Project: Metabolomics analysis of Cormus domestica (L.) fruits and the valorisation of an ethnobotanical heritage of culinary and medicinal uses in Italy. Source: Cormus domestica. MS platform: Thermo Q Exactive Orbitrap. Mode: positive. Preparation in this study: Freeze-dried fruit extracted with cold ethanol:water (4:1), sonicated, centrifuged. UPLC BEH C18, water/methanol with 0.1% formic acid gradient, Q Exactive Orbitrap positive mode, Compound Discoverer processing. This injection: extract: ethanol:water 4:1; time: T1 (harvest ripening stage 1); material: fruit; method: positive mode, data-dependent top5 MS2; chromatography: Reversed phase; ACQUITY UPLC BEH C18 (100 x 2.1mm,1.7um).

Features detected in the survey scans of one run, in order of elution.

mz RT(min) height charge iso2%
257.099 4.42 6.2e5 - -
389.178 4.43 5.5e6 - -
199.094 4.43 2.1e6 - -
135.982 4.43 1.2e6 - -
231.113 4.43 1.0e6 - -
183.062 4.43 9.3e5 - -
245.186 4.44 2.7e6 - -
337.092 4.44 2.6e6 - -
143.034 4.44 1.3e6 - -
359.074 4.44 1.3e6 - -
229.104 4.44 7.7e5 - -
354.118 4.44 6.9e5 - -
271.152 4.44 5.7e5 - -
147.044 4.46 2.5e6 - -
239.125 4.46 1.4e6 - -
339.107 4.46 1.4e6 - -
143.107 4.46 1.1e6 - -
361.089 4.46 8.1e5 - -
293.147 4.46 7.7e5 - -
241.104 4.46 6.6e5 - -
115.039 4.47 1.8e6 - -
373.183 4.47 1.4e6 - -
487.112 4.47 6.8e5 - -
205.083 4.49 3.1e6 - -
165.091 4.49 1.5e6 - -
127.075 4.49 9.1e5 - -
351.105 4.50 6.8e6 1 -
211.094 4.50 6.7e6 1 -
346.150 4.50 1.9e6 - -
403.157 4.50 1.9e6 - -
155.107 4.50 1.6e6 - -
213.109 4.50 1.3e6 - -
281.100 4.51 2.5e6 - -
341.157 4.51 1.5e6 1 -
435.183 4.51 1.4e6 - -
281.136 4.51 8.9e5 - -
128.107 4.51 5.8e5 - -
264.196 4.53 3.9e6 - -
321.131 4.53 7.0e5 - -
199.057 4.53 6.7e5 - -
389.178 4.54 2.2e6 1 -
183.063 4.54 1.8e6 - -
291.120 4.54 1.5e6 - -
123.044 4.54 1.4e6 - -
367.136 4.54 1.2e6 - -
157.086 4.54 5.5e5 - -
193.050 4.55 2.9e6 - -
337.092 4.55 2.5e6 - -
233.042 4.55 1.8e6 - -
163.039 4.55 1.7e6 - -
228.086 4.55 1.3e6 - -
359.074 4.55 1.3e6 - -
287.074 4.55 5.9e5 - -
521.220 4.57 3.6e6 - -
278.160 4.57 2.5e6 - -
195.099 4.57 1.5e6 - -
294.191 4.57 1.4e6 - -
197.117 4.57 1.1e6 - -
287.089 4.57 1.1e6 - -
197.078 4.57 9.9e5 - -
189.112 4.57 8.7e5 - -
499.238 4.57 8.2e5 - -
143.070 4.57 7.6e5 - -
299.110 4.57 6.5e5 - -
248.149 4.57 5.8e5 - -
261.112 4.58 6.0e6 1 -
211.130 4.58 4.0e6 - -
319.115 4.58 2.8e6 - -
153.127 4.58 2.5e6 - -
362.241 4.58 2.2e6 - -
306.191 4.58 2.0e6 1 -
299.089 4.58 1.1e6 - -
217.122 4.58 9.4e5 - -
340.259 4.58 9.2e5 - -
314.159 4.58 9.0e5 - -
243.123 4.58 6.8e5 - -
187.133 4.59 2.3e6 1 -
207.099 4.61 4.9e6 1 -
185.117 4.61 1.6e6 - -
127.075 4.61 1.2e6 - -
128.143 4.61 1.0e6 - -
258.134 4.61 5.6e5 - -
209.115 4.62 6.3e6 1 -
146.154 4.62 6.3e6 1 -
279.121 4.62 2.2e6 1 -
297.131 4.62 2.0e6 1 -
371.167 4.62 8.5e5 - -
375.126 4.64 6.5e6 1 -
123.117 4.64 6.1e6 1 -
295.115 4.64 5.7e6 - -
159.101 4.64 5.5e6 - -
215.125 4.64 4.2e6 1 -
177.112 4.64 3.6e6 - -
370.171 4.64 2.7e6 - -
335.134 4.64 1.5e6 - -
277.105 4.64 1.3e6 - -
290.160 4.64 1.3e6 - -
169.122 4.65 2.7e6 1 -
143.034 4.65 1.3e6 - -
135.117 4.65 1.1e6 - -
169.050 4.65 1.0e6 - -
247.094 4.65 5.4e5 - -
387.201 4.66 4.9e6 1 -
183.065 4.66 3.5e6 - -
225.148 4.66 1.6e6 - -
149.096 4.66 1.3e6 - -
163.112 4.66 8.6e5 - -
189.127 4.66 8.0e5 - -
161.132 4.66 7.1e5 - -
95.085 4.66 6.9e5 - -
119.085 4.66 6.2e5 - -
393.209 4.68 5.2e6 1 -
469.168 4.68 3.7e6 1 -
255.120 4.68 3.6e6 1 -
294.191 4.68 3.2e6 - -
278.160 4.68 2.6e6 - -
464.213 4.68 2.1e6 - -
541.225 4.68 2.1e6 - -
101.060 4.68 2.0e6 - -
388.254 4.68 2.0e6 - -
407.189 4.68 1.7e6 - -
306.191 4.68 1.7e6 - -
287.089 4.68 1.4e6 - -
421.168 4.68 1.1e6 - -
371.227 4.68 1.1e6 - -
181.122 4.68 9.9e5 - -
131.070 4.68 8.2e5 - -
402.233 4.68 7.6e5 - -
266.160 4.68 7.1e5 - -
245.186 4.69 6.9e6 1 -
177.055 4.69 6.4e5 - -
251.089 4.70 5.9e6 - -
193.050 4.70 4.7e6 - -
377.084 4.70 3.2e6 1 -
378.236 4.70 1.6e6 1 -
355.102 4.70 1.5e6 - -
209.153 4.70 1.3e6 1 -
410.262 4.70 1.1e6 - -
356.254 4.70 1.1e6 - -
274.165 4.70 8.1e5 - -
246.133 4.70 6.4e5 - -
249.110 4.72 6.7e6 1 -
211.130 4.72 3.8e6 - -
153.127 4.72 2.2e6 - -
272.186 4.72 8.7e5 - -
277.105 4.73 4.1e6 - -
272.149 4.73 1.0e6 - -
471.183 4.74 5.8e6 1 -
213.109 4.74 3.0e6 - -
287.149 4.74 2.0e6 - -
221.115 4.74 1.9e6 - -
263.089 4.74 1.1e6 - -
143.034 4.76 1.4e6 - -
411.199 4.76 1.4e6 - -
389.217 4.76 1.4e6 - -
353.157 4.77 2.5e6 1 -
227.089 4.77 1.7e6 - -
373.183 4.77 1.1e6 - -
375.199 4.77 6.8e5 - -
469.131 4.78 2.7e6 - -
229.104 4.78 1.3e6 - -
235.094 4.80 2.0e6 - -
259.071 4.80 1.6e6 - -
281.136 4.80 9.3e5 - -
265.105 4.81 3.5e6 - -
181.083 4.81 2.3e6 - -
162.991 4.81 1.3e6 - -
260.149 4.81 8.6e5 - -
288.180 4.81 6.6e5 - -
233.078 4.81 5.4e5 - -
191.068 4.83 5.8e6 - -
269.136 4.83 5.1e6 1 -
109.065 4.83 2.2e6 - -
278.160 4.83 2.2e6 - -
306.191 4.83 2.1e6 - -
475.178 4.83 1.8e6 1 -
204.123 4.83 1.1e6 - -
232.154 4.83 8.3e5 - -
527.174 4.83 7.9e5 - -
299.089 4.83 7.1e5 - -
505.225 4.83 6.2e5 - -
345.115 4.84 4.3e6 - -
277.105 4.84 3.4e6 - -
340.160 4.84 2.6e6 - -
231.050 4.84 1.6e6 - -
293.136 4.84 1.3e6 - -
173.057 4.84 1.1e6 - -
371.167 4.84 8.5e5 - -
291.120 4.84 7.2e5 - -
300.180 4.84 6.5e5 - -
133.065 4.84 6.0e5 - -
87.080 4.85 3.5e6 - -
252.086 4.85 1.2e6 - -
183.062 4.85 9.2e5 - -
125.096 4.87 2.1e6 - -
227.089 4.87 1.8e6 - -
139.075 4.88 4.7e6 1 -
211.133 4.88 3.8e6 - -
285.131 4.88 3.2e6 1 -
167.107 4.88 2.9e6 1 -
